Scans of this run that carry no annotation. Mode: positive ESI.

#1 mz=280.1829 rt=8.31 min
(65.0400,1.06), (93.0330,1.24), (121.0279,5.19), (122.0309,3.49), (149.0224,100.00)
(150.0260,98.68), (205.0852,6.81), (206.0875,20.29)

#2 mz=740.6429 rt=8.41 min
(88.1133,2.64), (102.1275,1.00), (103.0870,0.77), (350.3443,1.36), (381.3224,1.33)
(439.3534,1.04), (441.3272,1.31), (467.3694,49.66), (481.3750,1.12), (495.4048,1.83)
(551.5008,17.66), (565.5160,1.04), (577.5004,0.82), (599.4944,3.14), (599.5134,2.90)
(680.5214,2.29), (681.5417,0.89), (697.4543,1.25), (697.4748,0.90), (705.6253,1.58)
(722.5812,1.67), (740.6393,100.00)

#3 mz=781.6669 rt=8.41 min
(59.0611,3.55), (145.1084,2.28), (184.0715,3.36), (482.3812,2.33), (521.4620,3.28)
(522.4547,5.01), (538.4501,2.28), (548.4900,3.36), (549.4894,3.01), (563.4868,2.15)
(564.4771,2.44), (598.4762,3.28), (619.6072,4.70), (661.5002,7.45), (661.5274,3.45)
(721.5173,9.49), (721.5402,4.41), (722.4752,4.88), (722.5500,9.96), (746.6443,4.13)
(764.6567,3.35), (781.6631,100.00)

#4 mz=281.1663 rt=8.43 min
(65.0379,1.61), (93.0327,2.59), (121.0265,3.78), (122.0307,5.44), (123.0306,2.83)
(127.0896,1.21), (149.0224,69.29), (150.0259,90.43), (151.0282,100.00), (151.1560,1.32)
(205.0843,4.04), (206.0916,11.04), (207.0922,19.92), (281.1666,28.78)

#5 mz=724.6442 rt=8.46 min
(59.0625,3.21), (88.1132,7.48), (102.1270,2.78), (165.0896,2.55), (382.3109,1.77)
(429.3751,2.51), (465.3859,2.35), (496.2668,5.92), (549.4849,3.16), (552.3259,2.93)
(552.3528,2.29), (605.5571,1.86), (605.5866,3.23), (608.3972,10.45), (663.4336,1.95)
(664.4589,42.21), (671.6604,2.09), (689.5457,2.38), (689.6400,2.38), (707.5121,6.59)
(707.6838,2.41), (724.6399,100.00)

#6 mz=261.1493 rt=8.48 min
(98.9770,100.00), (98.9869,13.02), (99.9734,6.54), (158.9980,51.89), (159.0373,41.29)
(201.0320,46.42), (208.1714,28.33), (220.0537,9.71)

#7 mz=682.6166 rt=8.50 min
(59.0625,4.26), (379.2851,5.07), (380.2851,11.73), (381.2965,39.79), (382.3021,64.13)
(383.3074,56.95), (384.3182,10.70), (385.3203,10.57), (410.3405,6.61), (411.3411,4.78)
(496.2721,7.41), (497.2693,7.46), (552.3301,9.29), (553.3349,14.25), (576.5016,5.69)
(577.5016,13.15), (605.5424,54.43), (608.3992,6.30), (609.3967,18.25), (665.4592,100.00)
(665.5527,5.13), (665.5917,4.72)

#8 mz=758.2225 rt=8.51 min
(147.0647,3.19), (184.0730,1.68), (207.0315,2.75), (221.0836,6.30), (266.9965,1.74)
(281.0508,28.08), (295.1023,1.78), (299.0602,0.64), (326.9668,2.38), (341.0183,13.28)
(355.0701,10.59), (369.1223,0.89), (400.9845,0.94), (415.0368,9.88), (429.0888,17.19)
(475.0055,1.06), (503.1076,24.65), (563.0760,0.58), (741.1969,1.38), (755.8073,1.30)
(758.2207,100.00)

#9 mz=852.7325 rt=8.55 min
(269.2154,9.48), (311.2584,12.84), (313.2709,6.83), (549.4855,55.86), (551.4364,8.07)
(553.4467,11.03), (561.4554,13.38), (563.4708,7.26), (575.4903,14.08), (577.5043,9.01)
(579.4612,100.00), (581.4364,7.53), (581.4733,50.11), (603.5267,13.59), (711.6179,22.09)
(711.6435,9.41), (817.6750,73.28), (817.7135,23.29), (817.7474,8.87), (835.6379,14.77)
(835.6786,18.96), (835.7122,21.68)

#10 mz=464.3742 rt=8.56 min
(74.0979,100.00), (88.1094,7.29), (88.1178,3.98), (102.1243,1.43), (171.1329,7.39)
(343.0144,11.78), (431.0799,8.80), (447.1208,23.90), (447.3419,8.96), (447.3867,8.96)

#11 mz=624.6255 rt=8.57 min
(245.2255,3.03), (263.2373,7.92), (284.2932,1.46), (337.2739,76.17), (339.2909,5.73)
(345.3366,2.19), (589.5557,100.00), (606.6171,16.33), (607.5662,66.16)

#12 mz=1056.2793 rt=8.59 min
(223.0620,0.71), (266.9984,1.00), (281.0505,2.21), (297.0820,1.05), (341.0169,2.65)
(355.0698,9.33), (371.1009,13.87), (415.0326,0.51), (429.0907,5.01), (445.1193,10.06)
(503.1092,1.29), (519.1368,2.03), (1056.2816,100.00)

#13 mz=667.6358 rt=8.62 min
(263.2300,1.05), (311.2928,1.65), (312.3029,2.38), (337.2739,22.24), (338.2768,21.57)
(339.2942,1.52), (340.2934,2.13), (367.3123,1.50), (368.3308,1.44), (369.3353,29.66)
(370.3406,32.76), (631.5708,1.17), (631.6346,1.05), (632.5682,100.00), (649.6252,3.54)
(650.5800,5.56)

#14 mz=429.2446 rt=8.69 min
(59.0644,6.18), (88.1130,2.39), (149.0986,5.83), (151.0750,2.35), (160.0859,2.42)
(163.1120,14.15), (165.0900,71.77), (177.0906,10.17), (177.1259,3.82), (187.1059,3.27)
(191.1027,13.21), (205.1280,6.39), (219.1369,3.30), (219.1797,2.36), (233.1505,3.16)
(261.1877,3.60), (289.2164,2.44), (337.1701,3.51), (373.3212,4.62), (383.3275,3.74)
(401.3385,11.49), (429.2403,100.00)

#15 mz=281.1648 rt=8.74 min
(57.0711,1.57), (65.0416,1.26), (93.0309,2.31), (121.0265,5.03), (122.0313,5.02)
(123.0274,2.43), (123.0348,1.39), (149.0218,54.49), (150.0265,75.39), (151.0279,100.00)
(151.8727,1.54), (205.0839,4.03), (206.0872,9.23), (207.0906,20.40), (281.1635,26.22)

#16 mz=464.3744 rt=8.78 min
(59.0709,1.04), (73.0481,1.73), (74.0977,48.95), (88.1137,1.90), (149.0226,7.41)
(207.0334,3.88), (343.0182,17.49), (345.0483,3.76), (429.3447,5.59), (429.3929,4.19)
(447.1226,15.69), (447.3367,2.85), (447.3561,4.28), (464.3706,100.00)

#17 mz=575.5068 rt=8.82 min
(122.1076,0.78), (149.0236,12.89), (150.0244,4.66), (205.0841,8.87), (206.0878,7.46)
(237.2187,0.73), (279.1583,23.06), (280.1616,18.93), (296.1902,1.43), (321.2665,1.70)
(501.4723,0.53), (573.6789,0.55), (573.6956,0.85), (575.4999,100.00)

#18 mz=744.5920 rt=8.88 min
(121.1016,1.30), (191.1813,1.14), (197.0809,10.23), (206.1924,1.59), (208.2026,2.08)
(223.0899,1.08), (285.2733,2.09), (311.2978,6.28), (480.2898,1.81), (575.4967,1.98)
(603.5308,100.00), (685.4977,1.08), (695.5486,1.36), (709.5361,1.10), (709.5672,1.10)
(709.5957,1.24), (726.6765,6.11), (727.5589,13.78), (727.5867,3.76)

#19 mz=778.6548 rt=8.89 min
(88.1122,6.08), (221.0465,1.45), (311.2597,1.11), (473.3260,2.69), (491.4023,1.15)
(493.4236,4.08), (507.4076,1.92), (517.7789,0.89), (519.4371,35.69), (520.4424,0.80)
(521.4540,56.93), (533.4265,1.29), (535.4389,2.16), (547.4738,3.73), (561.4509,1.01)
(725.5028,0.82), (725.6125,1.53), (725.7183,1.15), (743.6217,9.77), (761.6212,3.64)
(761.6628,1.01), (778.6608,100.00)

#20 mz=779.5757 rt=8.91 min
(88.1124,5.37), (221.0476,1.25), (311.2545,1.55), (473.3284,1.83), (474.3341,3.23)
(480.3080,1.36), (490.3260,1.85), (494.4364,1.43), (508.4062,1.51), (519.4399,10.04)
(520.4459,21.69), (521.4549,18.23), (522.4625,42.23), (536.4434,3.11), (548.4708,2.89)
(597.4850,2.58), (726.6007,3.37), (743.4537,2.00), (744.6256,14.92), (762.6182,2.29)
(762.6443,2.78), (779.5779,100.00)

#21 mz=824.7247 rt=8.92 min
(149.1321,1.08), (173.1330,1.32), (203.1785,1.29), (217.1947,1.09), (381.3163,1.10)
(509.3808,1.80), (525.4219,4.20), (529.4575,1.52), (533.4568,2.43), (535.4587,1.25)
(537.4846,1.47), (549.4951,1.21), (551.4377,4.17), (577.5059,1.87), (577.5314,2.64)
(739.5855,4.40), (765.6198,1.30), (771.6799,8.98), (789.6925,22.18), (807.7037,6.96)
(822.1212,1.21), (824.7272,100.00)

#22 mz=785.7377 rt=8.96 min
(184.0728,10.35), (189.1647,2.61), (337.2729,5.34), (338.2758,4.00), (465.3929,6.87)
(466.3948,10.08), (487.3790,3.35), (488.3797,6.16), (490.4018,3.25), (514.3979,5.09)
(519.4376,3.99), (520.4455,8.88), (541.4253,9.12), (542.4271,19.10), (543.4382,34.27)
(544.4440,78.63), (545.4633,2.94), (546.4595,7.86), (568.4498,3.42), (644.6428,25.40)
(768.6221,16.42), (785.7278,100.00)

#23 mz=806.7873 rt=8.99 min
(88.1126,7.86), (89.1153,1.67), (184.0746,2.30), (519.4324,2.42), (520.4400,4.84)
(521.4531,7.54), (533.4230,2.68), (534.4247,3.02), (535.4238,5.77), (547.4701,26.89)
(548.4749,77.51), (549.4788,100.00), (575.5011,4.61), (623.5059,1.58), (717.7235,1.39)
(735.7430,6.88), (753.7524,6.96), (763.5914,4.10), (771.6562,1.74), (771.7668,3.83)
(789.6553,8.83), (789.7736,26.72)

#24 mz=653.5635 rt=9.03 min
(109.1039,1.09), (123.1162,1.37), (135.1157,1.73), (145.1002,1.06), (147.1134,1.33)
(281.2353,1.26), (284.2963,1.97), (285.2997,1.45), (337.2691,3.44), (338.2756,4.56)
(340.3550,0.99), (368.3881,1.37), (489.4217,1.10), (571.4838,1.02), (617.6440,2.81)
(618.5902,12.56), (633.6318,2.42), (635.5561,6.63), (635.5797,1.84), (635.6550,27.98)
(636.6060,8.17), (653.5611,100.00)

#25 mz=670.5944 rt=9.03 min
(133.0987,6.41), (157.1010,4.54), (159.1160,6.60), (313.2712,4.47), (353.3299,4.51)
(365.3175,100.00), (369.2983,15.91), (369.3396,6.24), (381.3163,41.60), (381.3488,4.93)
(383.3141,14.69), (397.3317,16.25), (397.3571,3.67), (399.3239,8.18), (411.3470,6.51)
(551.5181,7.71), (565.5080,19.52), (565.5286,9.69), (635.5450,19.01), (635.5983,24.14)
(653.5588,20.98), (653.5897,6.96)

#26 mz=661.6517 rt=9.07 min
(293.2104,1.95), (346.3358,6.48), (360.3521,6.39), (369.3526,1.15), (502.5130,1.22)
(520.5072,1.60), (626.6107,100.00), (643.6019,1.78), (643.6402,1.06), (644.6299,2.08)
(661.6448,10.80)

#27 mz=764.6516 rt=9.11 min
(59.0628,2.06), (102.1285,9.54), (184.0740,6.58), (490.3961,2.50), (492.4151,3.76)
(494.4196,2.33), (517.4278,2.19), (518.4266,4.59), (519.4421,11.50), (520.4317,7.34)
(520.4561,3.10), (521.4457,13.11), (522.4510,11.98), (523.4495,7.60), (547.4670,2.36)
(579.5312,36.88), (663.4588,6.94), (747.6379,4.70), (747.7249,3.12), (747.7596,2.31)
(762.1337,2.01), (764.6528,100.00)

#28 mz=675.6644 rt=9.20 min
(281.2845,1.99), (360.3520,35.30), (638.5927,3.02), (640.6279,100.00), (641.6882,1.39)
(642.0883,1.89), (642.2880,4.11), (642.6676,14.72), (658.6400,6.60), (675.6655,9.25)

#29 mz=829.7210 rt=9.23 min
(59.0624,1.00), (184.0735,1.27), (261.2199,3.45), (313.2712,1.03), (317.2412,0.54)
(545.4540,1.30), (547.4666,0.63), (551.5030,3.59), (573.4898,15.69), (575.5119,0.73)
(601.5350,0.79), (696.5739,0.53), (756.6127,0.79), (769.5906,2.13), (811.7175,3.69)
(811.7509,1.24), (812.6382,2.25), (812.6628,1.93), (827.0845,1.14), (829.7156,100.00)

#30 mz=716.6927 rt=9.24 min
(59.0625,14.16), (575.5000,18.27), (601.5004,0.86), (699.5981,3.70), (716.6890,100.00)

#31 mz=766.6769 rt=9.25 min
(491.4036,1.64), (492.4185,3.39), (493.4137,6.39), (494.4181,8.31), (495.4187,4.16)
(519.4432,2.42), (520.4411,5.18), (521.4453,12.66), (522.4476,19.17), (523.4498,13.18)
(547.4739,0.97), (548.4765,1.06), (549.4728,2.11), (550.4735,1.12), (551.4720,1.57)
(581.5268,0.81), (625.5284,1.00), (665.6458,0.88), (681.6332,3.97), (749.6503,2.89)
(762.6429,1.33), (766.6674,100.00)

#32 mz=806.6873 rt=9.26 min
(88.1127,2.17), (519.4355,1.40), (521.4529,4.19), (533.4164,4.32), (535.4312,4.72)
(547.4702,21.53), (549.4855,100.00), (575.4995,1.18), (789.6511,4.28), (806.6857,62.60)

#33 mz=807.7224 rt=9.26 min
(88.1119,2.25), (520.4381,1.07), (521.4590,1.53), (522.4573,3.07), (533.4175,2.01)
(534.4225,3.39), (535.4345,1.77), (536.4410,3.13), (547.4670,8.45), (548.4729,19.62)
(549.4867,46.66), (550.4892,100.00), (790.6614,4.55)

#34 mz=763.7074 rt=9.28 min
(191.1787,2.28), (209.1893,3.80), (237.2209,3.06), (283.2261,4.55), (284.2292,2.60)
(311.2575,7.71), (312.2610,5.70), (465.3928,4.06), (466.3968,8.08), (491.4081,45.51)
(492.4118,65.09), (494.4279,3.45), (519.4391,74.95), (520.4426,100.00), (545.4557,5.45)
(546.4595,14.32), (547.4713,18.54), (548.4741,42.92), (574.4901,3.21), (728.6239,2.04)
(746.6376,13.68), (761.2329,3.52)

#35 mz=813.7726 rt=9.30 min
(311.2574,18.40), (491.4100,35.40), (492.4117,54.38), (493.4247,70.62), (494.4288,100.00)
(517.4222,10.70), (518.4305,19.35), (520.4396,11.73), (541.4239,39.21), (542.4279,80.71)
(547.4710,24.25), (548.4737,51.71), (569.4528,26.12), (570.4594,60.76), (571.4684,35.83)
(572.4755,76.33), (573.4886,12.79), (574.4890,33.52), (595.4744,13.01), (596.4743,39.45)
(796.6518,81.14), (813.7723,63.52)

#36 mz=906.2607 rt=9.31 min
(147.0647,1.09), (207.0318,1.89), (221.0841,6.19), (266.9993,1.51), (281.0512,7.18)
(295.1032,2.61), (326.9643,0.54), (341.0182,8.47), (355.0705,21.41), (369.1215,1.09)
(400.9850,1.19), (415.0365,2.24), (429.0887,31.01), (489.0540,1.17), (503.1072,3.52)
(577.1270,1.12), (651.1441,1.32), (889.2302,3.02), (903.3699,1.15), (906.2582,100.00)

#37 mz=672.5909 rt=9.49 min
(145.0995,1.07), (157.1010,3.00), (159.1132,1.97), (173.0957,1.74), (175.1120,1.29)
(357.2862,1.15), (363.3062,1.90), (365.3192,96.97), (381.3141,21.11), (399.3257,5.14)
(509.4470,1.23), (655.5385,1.50), (655.5706,6.44), (672.5933,100.00)

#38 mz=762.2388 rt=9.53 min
(184.0730,69.46), (283.2225,4.72), (311.2543,4.64), (313.2685,3.59), (489.3894,8.19)
(491.4070,17.72), (491.4323,5.90), (493.4340,5.85), (519.4395,100.00), (521.4564,35.21)
(545.4384,4.26), (547.4649,7.04), (547.4896,3.55), (549.4829,13.90), (549.5101,3.08)
(577.5154,12.17)

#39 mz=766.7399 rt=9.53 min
(238.2245,2.27), (465.3908,2.91), (466.3983,7.65), (467.4023,6.98), (491.4081,2.43)
(492.4135,7.70), (493.4254,44.57), (494.4297,99.95), (495.4327,100.00), (519.4419,7.08)
(520.4459,23.01), (521.4520,39.29), (522.4609,45.80), (523.4641,54.90), (547.4742,14.80)
(548.4770,54.45), (549.4799,77.43), (550.4925,3.12), (551.4959,4.11), (577.5085,3.89)
(749.6558,9.98), (764.2382,2.85)

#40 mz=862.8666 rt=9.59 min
(88.1127,100.00), (89.1160,21.05), (547.4672,4.48), (548.4754,3.14), (549.4897,14.97)
(563.4633,6.84), (575.5054,21.55), (576.5095,20.94), (577.5145,38.83), (589.4796,8.61)
(591.4962,6.07), (602.5270,4.62), (603.5289,14.71), (604.5388,12.69), (605.5416,21.02)
(773.7843,3.77), (791.8024,13.79), (809.8151,13.21), (827.8205,7.00), (845.7181,12.67)
(845.8310,60.56), (860.0219,3.30)

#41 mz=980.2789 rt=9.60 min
(147.0654,0.91), (207.0326,1.51), (221.0842,4.67), (267.0002,0.81), (281.0514,11.19)
(295.1022,2.28), (326.9679,0.51), (341.0187,5.33), (355.0709,10.75), (369.1221,1.27)
(400.9819,0.57), (415.0376,2.96), (429.0895,16.86), (503.1089,13.73), (963.2537,2.67)
(977.1461,0.73), (980.2800,100.00)

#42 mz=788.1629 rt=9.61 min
(184.0732,71.14), (279.1583,6.60), (311.2574,6.72), (339.2935,16.37), (451.3497,8.09)
(489.3905,17.47), (491.4158,7.30), (515.4021,7.47), (517.4275,40.00), (519.4404,9.00)
(521.4635,13.53), (545.4548,50.63), (547.4711,100.00), (573.5117,11.04), (603.5128,7.28)
(603.5339,37.54), (730.5507,7.12), (734.7218,16.06), (751.7626,16.24), (751.7941,7.22)
(752.7383,27.09), (769.7961,7.31)

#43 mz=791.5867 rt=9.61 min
(135.1164,3.37), (191.1784,4.17), (209.1892,5.18), (237.2207,7.40), (238.2240,4.85)
(311.2572,21.53), (312.2613,15.25), (491.4088,7.57), (492.4131,12.50), (493.4244,5.79)
(494.4280,10.93), (519.4387,73.93), (520.4423,88.82), (546.4582,5.09), (547.4699,94.14)
(548.4734,100.00), (573.4861,4.37), (574.4905,12.24), (575.5035,5.07), (576.5062,15.05)
(774.6688,19.87), (789.1769,5.11)

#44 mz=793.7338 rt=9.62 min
(238.2258,2.05), (311.2585,5.39), (312.2619,8.33), (313.2639,5.62), (492.4136,1.98)
(493.4194,4.10), (494.4193,3.90), (495.4299,2.83), (519.4396,11.41), (520.4443,43.05)
(521.4471,74.08), (522.4504,56.71), (547.4696,12.31), (548.4753,52.95), (549.4788,100.00)
(550.4817,89.55), (575.4964,2.83), (576.4974,4.83), (577.5096,3.37), (578.5093,3.75)
(776.6767,8.56), (791.1732,2.51)

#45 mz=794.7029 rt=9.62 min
(311.2590,0.98), (312.2596,2.11), (313.2628,1.74), (493.4136,0.88), (494.4186,1.04)
(495.4251,0.78), (496.4338,0.79), (519.4405,1.42), (520.4413,8.29), (521.4465,17.15)
(522.4503,21.75), (523.4507,14.50), (547.4737,1.45), (548.4760,8.41), (549.4756,16.85)
(550.4814,30.49), (551.4849,22.52), (576.5017,1.02), (577.5086,1.23), (578.5143,1.13)
(777.6780,2.30), (794.7057,100.00)

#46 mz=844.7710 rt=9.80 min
(521.4573,8.47), (522.4590,24.05), (523.4617,21.10), (544.4429,12.56), (545.4526,40.13)
(546.4582,11.15), (547.4704,52.53), (548.4676,13.24), (549.4817,19.28), (571.4699,22.19)
(572.4755,17.95), (573.4857,100.00), (575.5027,42.13), (576.5062,8.96), (577.5064,11.68)
(599.4965,8.64), (600.5042,9.00), (601.5122,27.95), (602.5219,23.50), (603.5251,34.75)
(809.6960,6.26), (827.7070,72.27)

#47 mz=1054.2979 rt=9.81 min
(147.0650,0.73), (207.0318,1.24), (221.0842,5.23), (266.9983,0.86), (281.0515,8.61)
(295.1036,2.10), (341.0175,3.58), (355.0703,18.76), (369.1221,1.40), (400.9830,0.64)
(415.0343,2.77), (429.0891,10.74), (489.0521,0.60), (503.1070,8.87), (577.1240,2.84)
(799.1871,0.50), (1037.2603,4.42), (1050.9261,0.52), (1054.2953,100.00)

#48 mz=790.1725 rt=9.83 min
(121.1020,2.69), (184.0743,10.16), (207.1732,3.52), (219.2123,2.26), (237.2198,3.77)
(311.2590,6.11), (491.4115,7.45), (493.4498,6.79), (517.4296,8.92), (517.8208,6.26)
(519.4385,79.20), (521.4549,2.33), (547.4682,100.00), (547.5161,5.00), (549.4810,39.53)
(573.4759,7.81), (577.5220,3.67), (605.5400,22.31), (605.5667,2.88), (736.7452,2.49)
(773.6571,6.80), (773.6909,6.80)

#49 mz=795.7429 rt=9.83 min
(493.4220,2.37), (494.4285,8.52), (495.4305,14.38), (496.4334,11.47), (497.4427,2.47)
(519.4410,7.88), (520.4429,32.42), (521.4482,69.43), (522.4556,97.76), (523.4636,100.00)
(524.4664,80.40), (547.4724,2.65), (548.4761,14.89), (549.4797,40.07), (550.4871,67.93)
(551.4948,79.58), (552.4969,70.55), (576.5096,6.76), (577.5089,17.69), (578.5134,19.23)
(778.6852,9.28), (793.1871,2.28)

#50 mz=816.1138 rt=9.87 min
(184.0718,14.44), (517.4161,17.47), (519.4444,38.43), (543.4464,20.64), (545.4552,54.98)
(547.4741,27.56), (549.4861,23.74), (549.5086,6.62), (551.4987,8.85), (573.4916,53.81)
(575.5034,100.00), (577.5253,22.64), (762.7430,21.07), (762.7670,22.63), (779.7687,11.57)
(780.7692,50.15), (781.6563,7.11), (797.8093,20.23), (798.7745,27.42), (798.8102,10.38)
(799.6887,21.31), (814.1183,8.06)

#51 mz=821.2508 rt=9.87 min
(237.2208,2.11), (238.2244,1.73), (311.2579,1.38), (312.2610,1.73), (519.4406,3.74)
(520.4434,11.43), (521.4478,13.65), (522.4561,5.98), (523.4637,3.98), (546.4580,2.25)
(547.4711,26.68), (548.4756,84.28), (549.4780,100.00), (550.4814,21.79), (574.4890,2.24)
(575.4995,7.54), (576.5067,19.09), (577.5104,26.49), (578.5120,5.95), (603.5256,1.06)
(803.7018,6.73), (804.7053,2.98)

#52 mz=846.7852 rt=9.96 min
(545.4559,11.21), (546.4594,32.02), (547.4661,52.25), (548.4744,60.95), (549.4785,68.53)
(550.4905,20.66), (551.4945,20.07), (571.4717,6.47), (572.4752,21.76), (573.4839,63.93)
(574.4892,92.16), (575.4922,100.00), (576.5050,13.81), (577.5102,18.87), (601.5167,14.75)
(602.5219,42.55), (603.5247,55.31), (604.5367,6.79), (605.5399,9.57), (811.7075,10.66)
(829.7187,59.28), (844.0444,5.90)

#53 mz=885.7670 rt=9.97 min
(59.0628,11.71), (599.5026,0.52), (868.7270,0.56), (882.9039,1.46), (885.7587,100.00)

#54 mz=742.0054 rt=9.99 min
(576.8380,1.05), (577.8513,26.32), (601.5160,1.88), (659.9321,10.37), (742.0037,100.00)

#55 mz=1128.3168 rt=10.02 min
(147.0650,0.61), (207.0314,1.09), (221.0836,4.33), (266.9980,0.64), (281.0511,5.79)
(295.1025,2.29), (341.0181,3.35), (355.0695,14.43), (369.1205,1.71), (415.0359,1.62)
(429.0885,16.06), (489.0563,0.57), (503.1077,5.71), (577.1234,1.93), (651.1425,0.99)
(1095.2610,0.70), (1111.2865,4.98), (1124.7042,0.60), (1128.3131,100.00)

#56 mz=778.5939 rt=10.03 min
(116.1445,43.03), (221.0445,15.35), (473.3218,19.08), (496.4406,12.79), (496.4740,8.44)
(521.4518,41.07), (521.4772,15.42), (522.4622,87.91), (523.4620,25.02), (524.4729,70.36)
(549.4946,23.52), (550.4908,96.92), (552.5058,13.07), (577.5141,10.93), (578.5095,25.35)
(743.6007,20.67), (743.6561,12.40), (743.6719,13.78), (760.7993,29.68), (761.6758,12.56)
(761.7988,8.37), (778.5930,100.00)

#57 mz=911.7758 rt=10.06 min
(59.0624,3.24), (575.5020,1.60), (603.5304,0.50), (625.5090,0.51), (810.7318,0.73)
(825.6849,1.17), (826.6941,20.17), (851.7092,4.06), (853.6941,1.59), (853.7198,2.06)
(908.8745,0.61), (911.7798,100.00)

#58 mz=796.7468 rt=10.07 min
(239.2359,1.62), (494.4251,3.23), (495.4377,6.09), (496.4431,11.99), (497.4471,8.59)
(521.4566,26.44), (522.4586,89.15), (523.4634,100.00), (524.4747,42.93), (525.4786,44.44)
(549.4845,13.15), (550.4901,51.85), (551.4944,67.07), (552.5093,13.54), (553.5070,21.82)
(577.5156,2.26), (578.5225,14.23), (579.5252,19.02), (779.6990,3.08), (794.1831,1.49)

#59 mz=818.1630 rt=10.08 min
(121.0940,1.64), (184.0716,1.24), (219.2135,1.11), (237.2206,1.50), (339.2923,1.83)
(517.4178,1.13), (519.4462,9.97), (519.4751,2.27), (521.4807,1.14), (545.4598,6.89)
(547.4734,100.00), (549.4639,1.17), (549.4934,1.89), (575.5040,25.93), (577.5067,6.49)
(577.5284,4.87), (801.7171,2.11), (801.7404,1.88)

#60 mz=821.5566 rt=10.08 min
(135.1169,1.99), (219.2107,2.41), (237.2212,7.21), (238.2243,3.96), (239.2371,3.16)
(311.2587,3.05), (313.2748,2.54), (520.4443,2.22), (521.4564,21.78), (522.4590,31.23)
(524.4752,3.11), (547.4703,73.68), (548.4741,83.79), (549.4852,95.26), (550.4888,100.00)
(575.5027,13.38), (576.5061,28.54), (577.5191,9.84), (578.5216,22.56), (604.5374,3.15)
(804.7151,17.31), (819.1241,5.03)

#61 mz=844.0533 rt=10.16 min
(149.1335,5.89), (184.0741,7.86), (265.2522,1.57), (415.3122,1.97), (545.4319,11.27)
(545.4490,10.14), (545.4830,2.25), (547.4692,51.90), (549.4660,9.05), (572.4688,18.14)
(572.5005,2.31), (573.4838,100.00), (573.5400,13.87), (575.5142,9.26), (601.4788,2.37)
(601.5181,10.64), (603.5117,9.48), (605.5581,9.50), (790.7722,24.41), (808.8264,21.95)
(826.8097,5.55), (827.7028,5.55)

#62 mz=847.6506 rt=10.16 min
(237.2209,4.89), (263.2370,3.52), (265.2525,3.06), (311.2585,3.51), (339.2898,4.69)
(340.2930,3.02), (547.4699,57.62), (548.4734,72.12), (549.4852,38.67), (550.4887,50.34)
(573.4861,44.97), (574.4891,62.40), (575.5002,82.23), (576.5038,100.00), (577.5156,3.20)
(578.5174,5.69), (602.5221,5.70), (603.5338,20.98), (604.5369,41.33), (812.7205,4.77)
(830.7300,35.74), (845.0573,5.74)

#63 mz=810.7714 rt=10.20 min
(184.0748,6.17), (508.4401,4.05), (509.4562,6.97), (510.4549,7.78), (511.4633,8.78)
(522.4583,9.80), (523.4647,10.45), (535.4767,24.01), (536.4741,76.72), (537.4795,100.00)
(538.4893,49.77), (539.4908,63.60), (549.4937,20.64), (550.4901,57.15), (551.4915,73.52)
(552.5055,4.62), (564.5092,10.36), (565.5076,12.77), (566.5298,7.22), (567.5283,8.47)
(578.5259,8.80), (579.5266,10.69)

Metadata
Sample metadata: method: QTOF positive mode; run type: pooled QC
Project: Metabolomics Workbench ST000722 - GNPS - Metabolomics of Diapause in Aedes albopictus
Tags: Metabolomics Workbench, ST000722, MS analysis
Accession: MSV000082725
